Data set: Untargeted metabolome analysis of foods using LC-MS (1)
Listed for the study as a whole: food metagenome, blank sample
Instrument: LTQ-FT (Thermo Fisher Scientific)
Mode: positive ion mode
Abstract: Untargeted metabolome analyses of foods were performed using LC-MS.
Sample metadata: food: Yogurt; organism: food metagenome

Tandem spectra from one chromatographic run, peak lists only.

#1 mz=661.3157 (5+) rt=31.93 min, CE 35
789.704 [10000], 785.123 [8838], 651.005 [6763], 1990.140 [6562], 764.744 [5220], 759.896 [4192], 780.535 [3728], 557.145 [3203], 762.434 [3198], 628.403 [3196], 1886.448 [3015], 763.122 [2375], 649.414 [2208], 764.087 [1982], 1994.881 [1958], 624.559 [1820], 755.698 [1309], 710.367 [1304], 1967.319 [1301], 631.789 [1274], 776.262 [1251], 632.440 [1201], 647.577 [1183], 757.918 [1156], 760.765 [1119], 731.533 [1043], 714.883 [1030], 642.897 [996], 794.475 [983], 767.544 [981], 652.153 [972], 725.186 [936], 608.140 [923], 621.166 [873], 715.920 [834], 758.577 [815]

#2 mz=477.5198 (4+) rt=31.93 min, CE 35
592.632 [10000], 531.246 [2803], 586.595 [1896], 796.288 [1720], 554.859 [1008], 583.399 [391], 468.935 [324], 525.217 [314], 569.315 [252], 608.532 [250]

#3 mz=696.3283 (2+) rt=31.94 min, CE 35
678.540 [10000], 833.434 [9614], 559.303 [6650], 945.435 [6602], 447.290 [3911], 541.356 [2024], 844.428 [1749], 548.318 [1731], 613.845 [1125], 1143.623 [1074], 757.450 [1059], 1106.498 [1053], 927.493 [977], 635.326 [932], 834.475 [917], 1244.639 [875], 946.554 [682], 815.538 [670], 1019.465 [378], 523.268 [315], 560.263 [267], 845.543 [263], 605.059 [256], 962.527 [230], 669.302 [220], 679.795 [219], 797.369 [213], 429.162 [211]

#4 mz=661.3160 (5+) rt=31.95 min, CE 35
789.631 [10000], 785.179 [9053], 759.900 [4736], 764.392 [4670], 650.967 [4414], 762.651 [4062], 557.109 [3640], 1966.791 [3008], 1977.128 [2781], 1963.213 [2438], 628.278 [2198], 1986.718 [1792], 731.841 [1719], 780.613 [1671], 631.986 [1440], 714.632 [1368], 642.764 [1353], 755.498 [1353], 1021.842 [1144], 725.344 [1085], 649.369 [1036], 624.372 [1031], 710.175 [1023], 625.046 [994], 776.086 [991], 647.889 [954], 773.749 [933], 639.405 [901], 645.609 [847], 978.886 [815], 794.258 [771], 758.499 [763], 1916.574 [730], 1944.697 [726], 753.082 [688], 1985.536 [683]

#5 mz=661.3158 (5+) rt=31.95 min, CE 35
789.584 [10000], 651.031 [7246], 784.912 [5688], 785.546 [5464], 762.734 [4993], 764.456 [4546], 759.940 [4360], 628.378 [3875], 557.123 [2939], 631.948 [2112], 780.636 [2097], 645.775 [1805], 767.272 [1744], 648.959 [1724], 710.268 [1121], 771.847 [1075], 731.289 [1042], 1900.586 [1014], 624.606 [1013], 1992.419 [958], 714.930 [950], 639.630 [944], 763.608 [939], 1990.458 [927], 794.135 [923], 1911.589 [886], 649.736 [873], 984.986 [852], 753.662 [824], 758.447 [817], 635.711 [805], 725.255 [795], 1986.114 [765], 768.005 [762], 632.921 [751], 604.972 [720]

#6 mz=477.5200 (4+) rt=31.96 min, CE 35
592.647 [10000], 531.274 [2583], 586.619 [1445], 554.936 [1340], 796.052 [1003], 796.669 [674], 575.224 [374], 468.923 [374], 608.575 [363], 630.970 [314], 583.256 [244], 525.249 [227], 569.358 [213], 594.004 [203]

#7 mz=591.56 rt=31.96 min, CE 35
537.608 [10000], 550.957 [7305], 546.480 [5547], 530.147 [4985], 541.971 [3411], 578.233 [2810], 533.146 [2710], 582.169 [1672], 582.838 [1533], 531.944 [1462], 525.757 [1359], 576.287 [1199], 554.142 [1170], 558.493 [1105], 444.381 [976], 568.535 [953], 518.135 [891], 580.149 [630], 570.588 [526], 543.894 [517], 578.837 [516], 316.049 [507], 513.516 [446], 427.328 [441], 510.291 [433], 547.546 [432], 571.375 [428], 474.307 [398], 506.425 [393], 575.615 [388], 505.051 [380], 538.929 [362], 553.260 [324], 246.088 [316], 542.581 [316], 580.890 [315]

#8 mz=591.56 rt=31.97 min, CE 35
551.034 [10000], 537.634 [8325], 578.162 [8022], 546.537 [6265], 529.990 [4360], 533.235 [4250], 582.137 [4023], 541.993 [3201], 525.578 [2017], 552.038 [1136], 583.099 [1023], 526.420 [849], 545.894 [839], 558.577 [820], 553.965 [817], 568.884 [807], 574.864 [789], 474.125 [701], 549.913 [654], 530.868 [624], 542.829 [551], 556.804 [480], 203.100 [459], 444.074 [409], 555.209 [400], 573.462 [396], 564.760 [358], 540.172 [324], 562.900 [318], 508.787 [306], 518.474 [276], 528.672 [268], 482.282 [250], 576.182 [250], 547.654 [247], 549.297 [222]

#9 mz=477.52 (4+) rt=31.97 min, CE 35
592.532 [10000], 531.215 [3379], 796.262 [2117], 586.552 [1493], 554.840 [1276], 608.581 [635], 575.322 [448], 462.458 [358], 468.954 [325], 630.861 [308], 569.493 [299], 601.975 [283], 583.320 [221], 593.899 [213]

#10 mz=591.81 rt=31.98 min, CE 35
546.513 [10000], 537.494 [9058], 551.075 [7900], 530.146 [7681], 578.167 [7178], 582.483 [5464], 542.172 [4426], 533.299 [3066], 525.647 [2703], 554.187 [2285], 558.731 [1760], 581.131 [1708], 579.089 [1527], 569.412 [1219], 444.482 [1187], 538.213 [1094], 573.704 [1017], 574.364 [894], 316.124 [862], 580.458 [851], 568.275 [822], 557.563 [668], 203.105 [640], 526.461 [612], 577.213 [555], 583.650 [527], 445.208 [480], 549.881 [479], 552.567 [439], 547.385 [386], 539.835 [380], 510.119 [314], 575.217 [311], 532.122 [300], 229.260 [272], 246.234 [270]

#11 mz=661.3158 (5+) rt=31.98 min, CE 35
789.583 [10000], 785.185 [9336], 650.921 [5518], 764.308 [5430], 759.900 [4546], 557.143 [4011], 628.403 [3501], 1957.088 [2395], 762.892 [2194], 632.357 [1823], 624.744 [1677], 649.217 [1417], 762.239 [1240], 776.385 [1213], 780.712 [1168], 731.616 [1116], 1021.697 [1094], 714.758 [999], 767.405 [983], 635.830 [980], 793.849 [952], 645.979 [931], 730.786 [890], 1997.067 [883], 631.718 [873], 771.989 [833], 619.530 [811], 640.197 [805], 633.251 [756], 971.023 [649], 962.343 [646], 725.374 [637], 1012.780 [609], 737.554 [605], 710.164 [601], 773.984 [594]

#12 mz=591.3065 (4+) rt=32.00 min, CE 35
744.405 [10000], 738.363 [5894], 734.514 [2883], 728.289 [2542], 672.409 [1874], 732.337 [1696], 722.261 [1461], 1965.536 [1436], 546.640 [1106], 537.649 [1074], 662.382 [1069], 706.533 [1050], 1998.259 [1000], 551.203 [986], 690.264 [971], 716.429 [846], 578.217 [732], 1954.597 [698], 533.146 [668], 680.247 [594], 729.151 [591], 542.178 [573], 726.320 [552], 684.410 [543], 666.252 [529], 634.685 [528], 582.417 [501], 1975.062 [398], 700.779 [386], 721.054 [381], 1968.118 [363], 722.888 [355], 1985.905 [354], 677.849 [314], 739.612 [300], 530.049 [288]
